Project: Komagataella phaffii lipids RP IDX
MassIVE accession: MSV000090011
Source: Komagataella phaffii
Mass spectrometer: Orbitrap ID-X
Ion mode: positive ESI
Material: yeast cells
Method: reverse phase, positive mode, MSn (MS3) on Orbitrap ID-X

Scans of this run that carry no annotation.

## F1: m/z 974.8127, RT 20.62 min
363.0460	4
372.8811	2
430.9000	21
431.9440	2
498.8630	11
566.9390	23
633.8950	3
634.8870	49
702.1400	5
702.8461	100
703.3350	11
703.8470	2
769.4691	3
770.8831	77
838.3640	4
838.8771	64
839.2360	4
839.5480	3
840.0391	3
872.8570	4
876.3531	2
879.8610	3
889.7950	2
896.9540	2
906.8080	22
907.1691	7
913.6210	2
914.6871	2
923.3720	2
929.0311	2
942.4580	2
942.7810	3
944.2390	2
952.3510	5
957.2090	2
966.2891	2

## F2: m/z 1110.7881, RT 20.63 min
362.9171	9
430.8791	12
452.3520	2
498.7220	6
499.0831	3
510.9120	3
566.8750	13
567.7021	3
634.8310	16
701.9050	3
702.8181	45
703.3951	3
703.9610	6
770.3950	5
770.7610	53
778.1080	2
838.4180	3
838.8490	100
862.8500	3
906.7730	35
907.1250	9
907.4300	5
939.9440	6
940.8041	12
957.7520	4
974.7711	40
975.1551	6
1007.1370	3
1008.8511	12
1025.4980	3
1042.7611	30
1050.4460	4
1065.0941	4
1072.4041	3
1075.0120	3
1088.2030	8

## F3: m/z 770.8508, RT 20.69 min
226.9310	6
362.9130	25
430.8620	57
432.0000	2
498.2581	3
498.9090	69
499.6910	2
566.1171	2
566.5010	2
566.8910	74
567.7350	2
633.0660	2
633.9890	3
634.8901	100
635.9941	4
636.6080	1
701.6800	1
702.3940	4
702.8860	68
703.4520	5
703.9410	3
753.5330	5

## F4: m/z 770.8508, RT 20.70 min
105.9846	2
127.0489	2
128.8927	2
128.9815	3
147.1914	2
155.8711	2
158.9640	8
205.0495	3
208.0486	3
223.2522	3
226.9514	100
242.3038	3
262.9518	3
271.1366	3
294.9390	16
351.9221	3
362.9266	28
430.9144	7
456.7874	3
534.0553	3
751.2186	3

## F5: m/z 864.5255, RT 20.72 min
265.1420	3
266.9560	3
294.8221	3
309.1630	9
329.1920	11
353.1420	5
373.1300	5
375.3501	4
388.9900	4
440.3711	4
477.3830	3
494.5970	4
549.5591	4
566.8320	3
582.5471	4
592.9890	4
595.1840	5
597.8780	3
637.6120	3
639.3871	17
660.8540	4
699.4031	9
715.1850	3
741.3890	4
743.5150	100
745.6800	3
757.7430	4
804.9401	4
805.6960	3
819.8771	6
828.9180	10
829.5680	23
846.8090	4
847.4980	80
848.1650	7
856.0540	7

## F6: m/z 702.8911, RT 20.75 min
158.9650	23
226.9191	100
227.3560	12
371.0670	5

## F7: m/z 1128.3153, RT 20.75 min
106.8631	4
149.0448	18
167.0551	29
206.7783	7
221.0840	30
222.0836	12
225.0424	30
233.7798	7
239.0947	57
240.0961	10
269.8989	7
281.0507	12
285.0097	19
299.0616	80
300.0620	28
318.9624	9
319.0504	8
341.0175	13
350.1086	8
355.0699	100
356.0705	42
359.0283	86
360.0286	30
415.0363	15
416.0382	11
429.0890	28
430.0898	23
490.1971	8
756.6672	10
1111.8257	9

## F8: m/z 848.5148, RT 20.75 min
249.2090	3
269.1190	4
313.2341	4
329.0770	5
357.0680	3
359.0821	3
363.9040	3
373.1251	12
417.3540	5
428.9900	5
462.9750	3
489.3330	3
501.9910	3
507.1900	3
561.2400	3
575.7690	5
595.1150	3
644.8270	4
711.6380	7
712.0101	9
712.6610	8
719.8940	3
727.4451	19
743.8820	3
779.8740	3
785.8351	3
787.4350	5
788.6670	3
802.8800	8
813.3860	6
813.7140	4
825.4011	5
830.8121	9
831.5460	100
832.1580	7
832.5430	3

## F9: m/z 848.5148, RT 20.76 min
89.0593	60
91.9370	33
99.1026	31
105.0698	89
114.0860	51
133.0855	100
141.8135	43
152.9608	51
160.0235	56
177.1122	90
225.1271	94
247.1055	54
295.0743	64
308.2030	82
309.7277	76
369.1077	66
371.0768	61
559.0570	66

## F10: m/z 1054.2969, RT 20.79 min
145.0444	4
149.0446	12
154.1067	5
166.9568	5
167.0552	13
200.2095	6
206.0804	6
221.0840	19
225.0424	34
239.0945	57
281.0511	16
285.0089	16
295.1025	7
299.0614	80
344.9775	9
355.0694	100
359.0280	49
415.0357	21
418.9962	7
429.0886	26
525.4866	6
936.8117	6

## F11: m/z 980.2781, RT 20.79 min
97.9668	6
111.8545	7
149.0450	11
167.0553	29
209.9304	11
221.0840	25
225.0428	41
239.0947	60
279.1972	10
281.0514	16
299.0617	100
320.9276	11
344.9774	13
355.0702	70
359.0284	80
415.0357	37
427.3820	11
429.0887	37
533.9731	13
559.0428	11
568.5943	12
615.8396	14
655.5829	11

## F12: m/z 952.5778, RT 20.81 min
311.0730	12
327.3780	11
329.2400	34
417.1810	18
468.1040	16
477.4090	28
507.1581	11
534.0180	16
599.0690	11
623.2160	12
624.9510	17
634.8440	11
680.7730	12
727.3110	26
748.7740	21
775.5760	14
780.7621	13
789.5330	26
798.4110	22
831.0891	14
831.4791	66
831.8750	13
850.1480	15
851.4050	14
861.6730	23
868.6310	16
870.4871	11
891.2550	11
900.8591	18
917.5970	13
919.8560	13
929.2110	69
934.2870	18
934.8040	24
935.4860	100
936.6690	15

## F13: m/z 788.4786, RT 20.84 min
269.0800	8
362.9321	6
378.8460	5
429.1320	4
430.1561	4
433.3631	5
446.8451	5
447.4911	10
448.8880	5
489.0750	4
516.7621	17
517.2881	5
547.3820	4
583.6171	6
583.9390	7
584.9641	10
651.5291	6
651.9960	27
652.4360	6
652.8450	21
683.2291	7
697.2790	4
702.7780	4
711.9330	8
719.8260	20
720.7600	4
728.8990	5
737.0950	4
744.4270	4
753.9631	8
757.0190	7
759.1420	3
765.6770	5
770.8071	11
771.5640	100
774.6420	5

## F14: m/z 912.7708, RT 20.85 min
329.3680	7
342.1441	6
355.0201	7
433.1280	7
434.1681	15
436.7740	8
469.4911	9
596.3580	7
624.8101	17
625.1800	9
640.8101	66
692.8840	13
708.7970	71
709.9180	14
732.8500	17
767.5580	8
775.7590	8
776.2250	11
776.7531	100
777.2240	7
793.5771	6
815.3630	10
833.0460	10
838.1050	7
844.8180	20
850.6251	7
853.3180	6
866.4240	11
866.7740	15
870.5830	7
874.6191	8
878.7590	7
889.8381	11
895.0690	12
895.5380	23
895.8450	7

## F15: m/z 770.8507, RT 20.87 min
226.9750	5
294.8640	3
362.8550	22
430.9561	46
431.3891	4
431.9821	1
495.7970	1
496.3141	1
497.4781	2
498.3961	3
498.8860	59
499.4470	2
499.8600	3
511.5320	1
566.2751	1
566.9320	63
567.8830	2
617.7530	2
632.4860	2
634.2780	5
634.8591	100
635.7740	4
700.6280	1
702.1711	1
702.5571	2
702.9250	66
703.5400	2
710.4050	2
723.5470	1
727.0580	2
727.5220	2
735.6430	2
744.7200	2
747.9960	2
753.5160	2
754.1511	1

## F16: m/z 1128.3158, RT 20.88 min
108.9956	4
132.8734	5
149.0448	10
167.0551	25
173.8148	7
193.0446	7
221.0839	21
225.0423	35
226.0435	7
239.0944	70
240.0947	12
281.0504	12
285.0096	23
299.0612	79
300.0615	24
324.9424	8
355.0697	100
355.7319	7
356.0708	38
359.0280	61
360.0282	20
373.0776	10
407.3126	7
413.3637	7
415.0359	19
429.0883	41
430.0893	19
457.2296	7
517.1655	9
866.1152	9
1045.9850	8
1071.8082	9

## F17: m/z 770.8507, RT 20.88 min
96.1198	2
99.8972	2
107.8940	2
124.8998	3
143.9126	3
158.9638	9
195.9565	3
226.9514	100
294.9392	13
362.9267	33
430.9141	12
431.2023	4
543.7827	4

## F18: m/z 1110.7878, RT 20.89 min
362.8391	5
431.0721	16
447.6920	4
498.7021	8
566.8490	28
634.9040	25
701.0370	6
702.2501	5
702.7700	63
703.1400	8
770.5471	7
770.9161	75
771.7061	4
781.9680	4
838.4490	5
838.8821	73
839.2350	6
839.8840	12
854.6610	3
872.7810	6
890.9800	5
897.9611	3
906.7740	100
914.9670	6
940.8140	6
974.7711	53
990.1290	3
1008.8101	13
1015.8560	4
1025.5050	4
1033.9771	3
1042.9320	16
1048.7410	8
1075.8821	4
1093.6281	7
1094.0570	8

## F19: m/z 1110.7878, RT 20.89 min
112.0664	14
115.9689	14
122.0727	17
128.8490	21
136.9104	20
172.9215	23
192.8885	20
215.0433	24
226.9515	100
296.3675	26
322.0475	27
362.9265	64
430.9132	76
433.3240	24
525.2546	26
795.9004	25
940.3913	26
1077.9900	28

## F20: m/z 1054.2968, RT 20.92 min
103.8981	3
108.9772	3
120.9870	4
149.0444	11
167.0549	16
221.0840	22
222.8697	5
225.0426	21
239.0945	43
275.2725	5
281.0507	13
285.0086	15
293.8527	6
299.0613	70
341.0182	6
355.0696	100
359.0280	52
366.7587	6
415.0355	18
429.0883	26

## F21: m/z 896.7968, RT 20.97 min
353.0200	2
419.3011	2
420.8570	7
430.8100	4
460.9691	2
488.9330	18
498.0430	2
556.9370	39
565.1730	2
566.9740	3
624.2290	5
624.8030	49
626.4320	2
634.6580	4
691.1431	3
691.8630	3
692.4990	2
692.8220	45
693.2280	4
693.5930	2
694.7850	2
702.8720	2
720.3680	2
757.4450	2
760.4750	10
760.8340	100
761.5820	3
762.2720	4
770.8310	3
795.3380	4
827.5590	5
828.3250	4
828.8600	42
879.4570	5
879.8700	8
882.9160	3

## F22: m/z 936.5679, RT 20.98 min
312.9960	10
362.9200	13
373.0910	11
427.3490	7
429.0840	8
431.0620	6
477.3370	7
555.5651	9
593.2000	7
617.6980	14
629.1940	7
637.3141	11
655.4830	9
664.7220	16
665.0660	7
677.7710	14
710.3690	7
727.2080	7
750.4430	9
755.5030	7
771.0200	8
810.7210	11
815.5300	19
828.6480	7
834.3600	12
863.2080	11
867.5080	8
876.7710	9
891.8271	6
901.8101	9
904.8491	13
906.9330	24
909.2220	9
913.7551	22
919.6201	100
920.1350	8

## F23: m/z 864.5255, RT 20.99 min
283.1630	4
311.0331	5
329.1001	8
353.2850	4
363.9900	2
430.7220	3
445.3630	5
461.2560	4
477.3610	11
521.1570	3
558.9140	3
575.3200	3
577.3600	3
637.4090	9
639.3461	16
655.2690	3
655.6610	3
660.9680	3
728.0100	3
728.9921	6
743.1420	4
743.5090	52
743.8370	3
744.1850	5
744.6560	3
747.5020	3
785.2360	3
785.7430	3
804.0460	3
828.9580	3
829.6350	27
834.8920	5
838.5890	4
846.3990	3
846.7571	13
847.5031	100

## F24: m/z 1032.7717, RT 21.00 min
420.8310	11
488.5770	7
556.8100	16
566.8600	4
598.4860	3
625.0181	15
664.8110	3
674.8221	4
692.6640	34
693.1251	12
694.9570	5
716.9400	3
760.8701	100
771.0140	5
771.8590	5
812.8130	3
826.5520	3
827.7170	5
828.8060	51
829.1740	9
846.1280	3
862.7990	6
866.4941	3
896.0380	11
896.7811	63
897.1990	5
897.7660	5
898.8700	4
922.7170	5
928.6530	3
964.9090	14
966.1920	9
988.7130	5
1002.7531	4
1010.0801	12
1015.4170	5

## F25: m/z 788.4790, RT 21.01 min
288.2270	4
288.8630	5
341.4050	4
363.0310	4
379.7071	5
431.0010	7
447.9171	13
489.0691	6
507.4020	8
516.1890	5
516.7320	5
552.6221	7
583.9070	10
584.9791	11
601.7600	4
650.7600	4
651.7300	28
652.8220	19
667.7200	11
686.5170	4
686.8951	6
697.6620	4
711.5490	6
718.7151	6
719.8320	19
720.8980	10
726.5940	4
727.7790	4
753.4670	4
762.1711	5
767.1061	7
771.1560	15
771.5601	100
771.8890	6
772.2200	11
773.0960	4

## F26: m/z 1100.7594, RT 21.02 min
430.9931	9
556.7801	15
566.8680	11
624.6830	17
624.9860	19
692.7900	53
702.7230	6
760.2990	5
760.8410	87
761.2340	9
761.9110	4
778.6670	12
828.7610	100
829.2950	11
838.8270	5
896.7040	70
897.6260	12
900.1031	5
931.3310	6
959.3591	13
963.1951	11
964.7360	81
967.7230	6
999.0220	5
1010.2980	15
1032.8130	42
1044.3850	4
1048.4360	4
1059.8530	4
1062.0740	5
1063.5591	5
1065.5410	8
1070.9010	8
1078.1700	20
1082.9600	4
1083.5281	23

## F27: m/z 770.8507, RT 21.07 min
226.9521	5
294.8840	2
362.9651	24
363.3961	1
430.9500	47
431.4850	4
432.0060	1
497.2630	1
498.3461	2
498.9271	66
565.2210	1
566.4130	1
566.9130	54
567.5350	3
633.2830	1
633.6700	2
634.1671	2
634.8680	100
635.7190	3
666.7730	1
701.7870	2
702.3170	2
702.9270	78
703.9401	3
710.5171	3
747.4070	1
762.3940	1

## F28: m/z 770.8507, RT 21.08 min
106.1358	2
113.1329	2
158.9639	9
196.8528	3
225.0875	3
226.9513	100
294.9384	11
302.2725	4
328.9510	3
345.1740	4
362.9261	32
430.9138	11
588.2093	4
646.0397	3
676.3057	4

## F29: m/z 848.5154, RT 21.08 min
89.0594	47
105.0696	68
109.9537	38
116.9561	38
120.8805	39
122.0702	42
133.0858	100
225.1278	70
268.2455	58
673.8522	93

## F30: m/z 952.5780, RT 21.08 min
325.2180	9
329.2130	14
355.1111	11
359.0620	9
371.3931	19
399.0380	10
430.9650	9
463.1980	8
477.3800	19
503.3570	15
532.8190	16
639.4070	10
641.8670	7
650.6091	23
653.1450	10
680.0950	7
681.0520	8
703.4450	7
727.5380	15
831.4570	100
849.7550	8
850.2850	21
853.4040	7
863.0960	7
875.1240	7
883.0710	10
884.8020	11
885.4861	8
899.6100	11
909.8831	15
917.2820	15
917.8150	12
918.7640	27
934.5140	10
935.6620	84
936.3401	14

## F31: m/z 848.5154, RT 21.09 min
309.0630	2
326.9930	2
353.2190	4
373.2271	15
431.0861	2
489.4440	2
491.4460	2
498.8790	3
501.7580	4
524.5710	2
549.3290	2
551.3181	4
595.8720	2
605.6050	3
637.2890	3
639.3000	4
651.8370	2
652.8311	2
665.3671	2
681.5240	3
683.3340	3
685.2960	2
712.2090	7
713.0460	4
727.4421	22
743.1910	2
771.7141	6
784.5650	3
787.0301	3
787.5171	6
813.0400	3
813.7090	5
825.3060	7
830.4060	2
831.1771	3
831.5311	100

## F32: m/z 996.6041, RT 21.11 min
105.9296	53
112.1128	59
144.0825	63
157.8182	72
271.0713	88
281.0315	100
960.7701	92

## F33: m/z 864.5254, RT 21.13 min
295.0911	6
329.0681	10
339.1991	5
342.0370	4
353.2320	5
419.8311	5
459.0570	9
477.2830	12
477.7670	6
505.3720	5
567.5400	4
577.1860	6
593.0851	5
606.7671	5
637.5390	8
639.3411	15
653.5740	5
697.5220	6
699.4300	7
714.7920	7
727.8770	11
728.8821	6
739.6921	6
742.3310	4
742.9080	9
743.3541	42
743.7910	27
796.3240	6
796.8350	7
813.5641	6
829.4941	24
835.0420	5
846.0970	5
847.2191	7
847.5781	100
855.7190	6

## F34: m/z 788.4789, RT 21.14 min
227.0110	6
276.9950	5
317.6950	4
343.2710	5
353.0820	9
361.1040	4
411.2150	5
431.1920	8
445.3981	7
447.9580	17
448.8931	6
489.2820	5
515.9110	11
516.2240	4
516.7350	10
533.3510	6
583.8280	14
584.9180	23
603.6310	20
621.4470	4
625.0470	4
637.0730	4
651.8281	30
652.2040	5
652.9110	29
663.7540	4
667.3171	11
719.6520	10
719.9560	9
721.0031	8
743.8220	8
753.5580	10
770.9550	5
771.5140	100
772.0780	12
780.6610	4

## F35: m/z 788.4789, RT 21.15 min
89.0595	26
102.8590	35
133.0861	54
156.8502	41
177.0780	42
184.1878	47
226.9512	100
248.8456	47
422.1113	68
425.9700	58

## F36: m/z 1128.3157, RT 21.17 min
107.8999	4
110.9036	5
126.8547	5
146.0956	6
149.0446	14
161.9117	8
167.0551	28
172.7893	8
172.7995	7
208.9608	8
221.0840	21
222.0848	7
225.0425	34
239.0948	70
240.0968	13
281.0510	17
285.0092	15
295.1023	9
299.0616	86
300.0625	23
316.2664	8
355.0697	100
356.0701	48
359.0284	71
360.0290	21
415.0371	25
416.0370	15
418.9963	13
429.0893	27
430.0892	26
547.4505	10
565.2473	8
606.0275	9
916.9518	9

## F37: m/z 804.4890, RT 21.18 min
226.9310	2
309.1071	3
311.1470	3
313.1340	4
362.9510	4
373.2360	11
401.3510	2
425.2381	3
430.8530	2
489.1651	3
498.8450	5
533.1480	2
549.3650	2
577.3440	3
591.4320	2
595.2990	3
600.9061	3
655.6430	2
667.8130	4
668.4050	2
668.8480	5
681.6091	2
683.4100	16
699.4531	5
702.9120	4
736.7790	2
739.3310	2
743.3860	2
762.6450	2
769.3090	2
769.6240	4
771.0051	3
786.9460	5
787.5190	100
788.0220	9
788.4510	5

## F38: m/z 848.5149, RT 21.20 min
266.9790	3
289.1120	3
309.0150	3
310.9800	4
329.2770	3
353.2770	7
358.8610	3
373.1870	22
463.2280	3
505.4250	3
508.7470	3
549.4000	4
586.1560	3
617.4790	3
623.5110	4
699.4780	4
703.0591	3
711.7610	3
712.8760	5
727.5880	24
737.4220	3
750.6531	4
763.5050	3
779.9070	8
787.7450	4
789.6780	5
793.1620	3
796.7260	3
813.4350	3
825.4930	3
829.8510	3
830.3540	5
831.0461	9
831.5660	100
832.3821	5
832.7240	3

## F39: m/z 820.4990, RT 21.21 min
295.2020	3
299.1610	3
309.2700	5
327.1530	2
329.2060	5
373.2370	5
401.2840	4
421.2720	3
477.2970	15
490.9790	2
523.3611	2
548.6690	4
549.7150	3
557.0840	3
571.4250	4
595.4250	17
611.3651	8
613.2070	3
616.8380	5
635.2710	4
644.0950	2
683.0630	3
684.8101	12
699.4501	78
699.9800	2
709.2470	3
718.7120	3
752.8691	13
760.6440	3
781.5571	5
785.4431	17
785.9191	5
801.8030	4
803.0941	6
803.5490	100
804.4570	3

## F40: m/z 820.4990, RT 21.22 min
89.0593	63
90.0939	38
93.9468	41
105.0699	100
114.9154	59
133.0858	90
151.9392	54
177.1123	75
201.7673	72
213.0320	70
226.9499	84
320.0766	79
340.9669	82
